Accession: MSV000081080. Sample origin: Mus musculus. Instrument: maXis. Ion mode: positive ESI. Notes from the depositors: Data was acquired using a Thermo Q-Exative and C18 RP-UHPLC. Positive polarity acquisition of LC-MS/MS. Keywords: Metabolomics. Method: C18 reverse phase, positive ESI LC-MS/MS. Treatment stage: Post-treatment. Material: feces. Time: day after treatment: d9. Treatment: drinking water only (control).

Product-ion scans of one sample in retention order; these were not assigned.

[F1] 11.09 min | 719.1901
	99.0824   693
	175.1368   777
	373.2514   644
	375.2509   677
	409.2779   679
	438.8000   920
	496.3431   999
	518.3553   785
	607.4197   877
	679.4717   942

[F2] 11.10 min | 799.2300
	117.0913   89
	467.3323   87
	490.3242   114
	606.9310   107
	679.4810   78
	687.1432   120
	736.1743   110
	750.8705   127
	783.5297   81
	799.2301   999

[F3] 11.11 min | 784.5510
	117.0979   68
	409.2811   85
	424.2837   70
	467.3248   70
	526.3488   105
	533.3551   83
	735.5232   92
	735.8586   123
	736.1916   180
	784.5521   999

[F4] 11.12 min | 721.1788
	375.2492   27
	380.2560   23
	389.2600   26
	431.7900   22
	438.2989   21
	460.3130   26
	467.3187   26
	489.3330   35
	665.4579   24
	721.1792   999

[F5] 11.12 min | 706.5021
	117.0927   45
	175.1384   44
	380.2561   49
	389.2626   45
	438.2982   52
	447.3031   79
	505.3495   67
	686.8173   102
	687.1546   89
	706.5026   999

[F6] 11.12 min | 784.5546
	117.0934   108
	409.2793   67
	410.2795   77
	417.7788   77
	447.2980   73
	720.8445   72
	735.8480   160
	736.1872   107
	736.5197   152
	784.5518   999

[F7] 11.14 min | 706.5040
	409.2772   58
	409.7814   32
	438.3029   49
	447.3059   35
	496.3456   32
	505.3497   28
	563.3945   29
	621.4359   36
	679.4802   34
	706.5040   999

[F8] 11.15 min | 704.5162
	186.1307   703
	380.2597   807
	389.2599   749
	409.2778   879
	447.3087   712
	467.3243   999
	496.3394   659
	505.3467   667
	525.3646   649
	621.4365   713

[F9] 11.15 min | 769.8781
	401.2735   50
	467.3329   49
	511.3432   66
	533.3560   62
	569.3898   52
	720.8487   109
	721.1782   184
	721.5154   128
	721.8486   49
	769.8788   999

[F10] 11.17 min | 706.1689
	380.2561   56
	409.2778   37
	438.3009   33
	447.3041   57
	467.3253   41
	496.3418   41
	505.3487   34
	621.4373   32
	679.4789   49
	706.1701   999

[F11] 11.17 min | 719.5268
	117.0934   661
	351.2339   659
	402.2699   999
	438.3022   653
	460.3142   775
	489.3294   799
	489.8345   659
	505.3457   668
	525.3704   643
	679.4835   773

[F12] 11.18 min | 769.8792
	446.2977   66
	447.3072   62
	475.3150   59
	525.3696   65
	562.3813   52
	720.8554   87
	721.1780   213
	721.5102   186
	721.8468   102
	769.8792   999

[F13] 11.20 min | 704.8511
	380.2581   520
	389.2628   633
	409.2786   552
	438.2995   513
	447.3071   999
	467.3208   490
	496.3445   444
	505.3492   486
	563.3948   408
	679.4786   510

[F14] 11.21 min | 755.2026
	424.2799   78
	621.4394   80
	706.1647   230
	706.5021   300
	706.5564   78
	706.8339   330
	707.1724   107
	720.8538   77
	737.5192   88
	755.2040   999

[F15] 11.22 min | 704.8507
	380.2550   648
	389.2616   822
	409.2781   804
	438.3018   806
	447.3048   999
	467.3227   831
	496.3411   641
	505.3499   720
	621.4362   751
	679.4787   819

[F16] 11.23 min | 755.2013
	351.2408   57
	438.3006   63
	467.3203   72
	482.8320   73
	540.3738   58
	706.1729   156
	706.5051   172
	706.8364   294
	707.1751   182
	755.2038   999

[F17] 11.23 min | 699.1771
	380.2570   606
	389.2622   520
	409.2796   619
	438.2997   999
	447.3036   651
	467.3164   574
	467.8246   502
	496.3486   510
	505.3489   665
	525.3655   476

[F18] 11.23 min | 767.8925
	405.2609   257
	447.3013   271
	467.3236   258
	504.3445   273
	620.4304   251
	679.4830   263
	720.8427   233
	721.1785   999
	721.5071   599
	721.8487   408

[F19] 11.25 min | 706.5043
	380.2576   24
	389.2619   27
	438.3005   36
	447.3077   28
	467.3212   35
	496.3456   21
	563.3913   22
	621.4370   28
	679.4830   24
	706.5042   999

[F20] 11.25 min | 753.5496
	424.2805   256
	438.2993   222
	496.3395   199
	706.1687   999
	706.5029   937
	706.8344   787
	707.1658   520
	707.5047   196
	707.8270   223
	737.5183   180

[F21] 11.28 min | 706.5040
	389.2621   41
	409.2757   54
	438.3001   51
	447.3037   33
	467.3231   37
	467.8200   26
	496.3441   28
	563.3914   26
	621.4377   32
	706.5047   999

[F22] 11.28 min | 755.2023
	175.1365   41
	409.2779   33
	447.3053   38
	482.3308   48
	651.4450   37
	706.1677   92
	706.5045   76
	706.8393   164
	707.1736   71
	755.2051   999

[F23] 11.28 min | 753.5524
	395.2626   244
	424.2829   208
	482.3266   288
	679.4711   172
	706.1707   702
	706.4993   999
	706.8392   450
	707.1629   425
	707.5039   261
	709.4938   203

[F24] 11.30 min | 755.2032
	186.1262   36
	409.7771   39
	467.3232   44
	467.8176   39
	706.1657   92
	706.4989   84
	706.8389   85
	707.1682   46
	707.5117   34
	755.2028   999

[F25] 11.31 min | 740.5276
	157.1077   53
	344.2300   55
	373.2408   58
	402.2703   61
	409.2845   52
	431.2900   60
	564.3947   55
	720.8527   88
	721.1777   65
	740.5262   999

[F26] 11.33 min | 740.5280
	117.0949   48
	438.2986   94
	460.3070   63
	467.3219   35
	496.3428   57
	518.3589   49
	525.3640   36
	547.3838   47
	737.5211   58
	740.5251   999

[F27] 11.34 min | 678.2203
	202.1308   238
	233.1626   159
	327.2403   198
	450.9696   174
	533.3525   244
	533.8715   191
	540.8624   161
	649.4530   176
	674.2123   194
	678.2243   999

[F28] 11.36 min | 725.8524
	380.2492   75
	409.2823   68
	438.2964   88
	467.3212   68
	496.8543   82
	554.3945   67
	706.1698   235
	706.5092   368
	706.8380   95
	725.8516   999

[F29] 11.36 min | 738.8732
	233.1806   536
	313.2079   489
	380.2577   503
	402.2751   589
	409.2759   487
	431.7896   491
	460.3153   742
	489.3340   853
	518.3587   999
	737.2657   586

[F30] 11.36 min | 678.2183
	325.2260   269
	366.2301   202
	473.1695   202
	473.8390   194
	504.3205   197
	525.3531   291
	654.4786   259
	660.0818   197
	676.1635   214
	678.2185   999

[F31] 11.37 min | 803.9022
	409.2770   106
	438.3021   123
	439.2931   98
	460.3118   142
	706.4929   143
	754.8660   160
	755.2123   204
	755.5364   93
	767.5410   109
	803.9021   999

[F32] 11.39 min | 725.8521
	175.1402   57
	380.2551   55
	389.2621   70
	409.2790   63
	438.8022   61
	467.3209   62
	706.1625   71
	706.5103   92
	706.8351   101
	725.8514   999

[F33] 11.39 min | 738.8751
	322.2119   751
	375.2464   691
	431.2889   969
	433.2863   999
	447.3039   710
	467.3214   896
	491.3347   637
	496.3380   724
	496.8508   639
	665.4611   863

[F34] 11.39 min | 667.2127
	108.0901   130
	117.0937   170
	257.1514   139
	361.2185   124
	380.2584   230
	389.2602   186
	440.9697   124
	446.3000   136
	598.4224   148
	667.2126   999

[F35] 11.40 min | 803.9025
	342.2340   128
	391.2319   155
	437.8193   95
	460.3267   118
	613.4257   118
	755.2061   188
	755.5308   203
	755.8769   97
	795.5742   97
	803.9053   999

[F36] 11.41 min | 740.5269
	175.1392   30
	344.2231   24
	431.2952   25
	460.3100   29
	467.3206   36
	547.3675   25
	563.3907   42
	576.4009   25
	737.5267   26
	740.5271   999

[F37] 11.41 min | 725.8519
	380.2556   34
	389.2600   30
	409.2816   45
	438.3003   48
	467.3236   36
	496.3427   34
	505.3513   32
	525.3616   36
	679.4774   36
	725.8524   999

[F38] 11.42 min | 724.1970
	389.2632   774
	409.2751   870
	438.2982   870
	438.8011   540
	447.3066   555
	467.3247   999
	496.3413   628
	496.8442   752
	525.3609   633
	721.1756   656

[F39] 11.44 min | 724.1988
	389.2597   561
	409.2787   783
	438.3010   874
	438.8065   478
	447.3081   574
	467.3211   999
	496.3417   663
	505.3521   447
	525.3677   441
	563.3896   450

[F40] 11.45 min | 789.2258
	117.1001   77
	446.2992   70
	475.8224   83
	504.3365   71
	740.2018   162
	740.5227   179
	740.8578   186
	741.1944   135
	741.8721   91
	789.2287   999

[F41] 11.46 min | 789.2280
	157.1081   51
	191.1352   47
	321.2114   46
	388.2559   54
	525.3620   49
	740.2020   92
	740.5300   128
	740.8655   183
	741.1946   62
	789.2296   999

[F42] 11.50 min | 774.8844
	366.2354   144
	569.4002   146
	725.5243   213
	725.8032   136
	725.8558   624
	726.1915   564
	726.5284   433
	726.8524   184
	730.8320   125
	774.8891   999

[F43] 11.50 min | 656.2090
	360.2178   218
	377.9262   175
	447.2933   151
	491.3415   175
	534.3422   251
	541.8569   195
	545.4699   155
	583.9286   202
	623.4093   191
	656.2078   999

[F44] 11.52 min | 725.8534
	380.2553   36
	409.2798   50
	409.7817   37
	438.3003   39
	467.3227   30
	496.3441   30
	505.3526   36
	621.4377   31
	679.4806   31
	725.8536   999

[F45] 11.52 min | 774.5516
	409.2758   71
	447.3091   71
	518.8580   74
	569.3857   70
	725.5223   165
	725.8483   249
	726.1876   262
	726.5175   196
	726.8545   73
	774.5551   999

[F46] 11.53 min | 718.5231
	351.7383   470
	380.2588   591
	409.2800   748
	438.2994   554
	438.8011   586
	447.3048   507
	467.3189   999
	496.3443   497
	554.3896   460
	554.8856   474

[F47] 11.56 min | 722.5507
	380.2587   650
	389.2620   559
	409.2793   829
	438.3037   551
	438.8017   652
	447.3062   535
	467.3211   999
	505.3526   586
	525.3674   466
	563.3970   456

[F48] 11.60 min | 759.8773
	237.1659   72
	402.2677   67
	409.2798   101
	438.2977   111
	505.3528   67
	525.3604   102
	576.4001   67
	665.4712   83
	737.5310   105
	759.8761   999

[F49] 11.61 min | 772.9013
	99.0844   149
	402.2708   173
	433.2854   152
	438.3022   164
	569.3892   162
	725.5152   450
	725.8556   999
	726.1907   947
	726.5236   249
	737.5179   161

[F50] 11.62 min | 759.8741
	117.0931   71
	375.2425   51
	380.7591   47
	431.2917   61
	438.3073   47
	467.3190   52
	467.8316   47
	505.3477   54
	692.9984   50
	759.8751   999

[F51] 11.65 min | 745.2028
	409.2774   102
	438.3024   98
	563.3914   78
	612.4283   77
	621.4324   82
	641.4447   88
	725.5151   202
	725.8475   197
	726.1926   145
	745.1959   999

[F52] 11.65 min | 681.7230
	315.2531   115
	359.2348   118
	372.2669   111
	419.2766   213
	425.2777   369
	426.9726   127
	449.2957   127
	489.3374   114
	598.4034   182
	681.7278   999

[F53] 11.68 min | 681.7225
	209.8013   160
	350.7310   188
	382.2366   163
	484.6678   153
	511.3438   195
	577.4080   183
	607.4329   176
	613.4374   163
	678.4824   151
	681.7231   999

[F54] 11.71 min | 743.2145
	157.1070   567
	351.2343   598
	409.2791   739
	429.3045   667
	467.3219   518
	496.8567   512
	554.3952   603
	583.4020   598
	679.4832   999
	740.5271   744

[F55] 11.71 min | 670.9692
	158.9651   187
	431.2811   261
	489.3447   210
	490.3303   210
	511.3419   179
	563.3832   179
	598.4026   177
	667.4205   236
	668.4256   211
	670.9708   999

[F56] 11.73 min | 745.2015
	186.1315   43
	313.2112   42
	409.2831   60
	438.3023   80
	447.3084   51
	467.3280   53
	505.3476   39
	679.4821   44
	737.5275   42
	745.2026   999

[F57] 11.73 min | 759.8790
	117.0937   34
	219.1672   33
	438.3004   41
	438.8066   33
	460.8152   38
	505.3462   33
	518.3545   56
	605.9141   33
	737.5320   33
	759.8776   999

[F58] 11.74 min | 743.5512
	244.1758   644
	380.2628   825
	409.2797   927
	438.3013   999
	438.8045   906
	447.3053   641
	467.3250   648
	467.8236   942
	496.3482   689
	525.3699   641

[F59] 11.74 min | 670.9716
	163.0053   321
	233.1816   263
	431.2978   245
	556.8905   213
	634.4523   308
	641.4368   213
	657.4654   245
	667.4411   265
	668.4193   238
	670.9698   999

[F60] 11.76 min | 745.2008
	117.0944   41
	380.2560   34
	409.2784   76
	438.3033   45
	447.3074   43
	467.8224   53
	496.3437   93
	525.3666   35
	737.5354   42
	745.2023   999
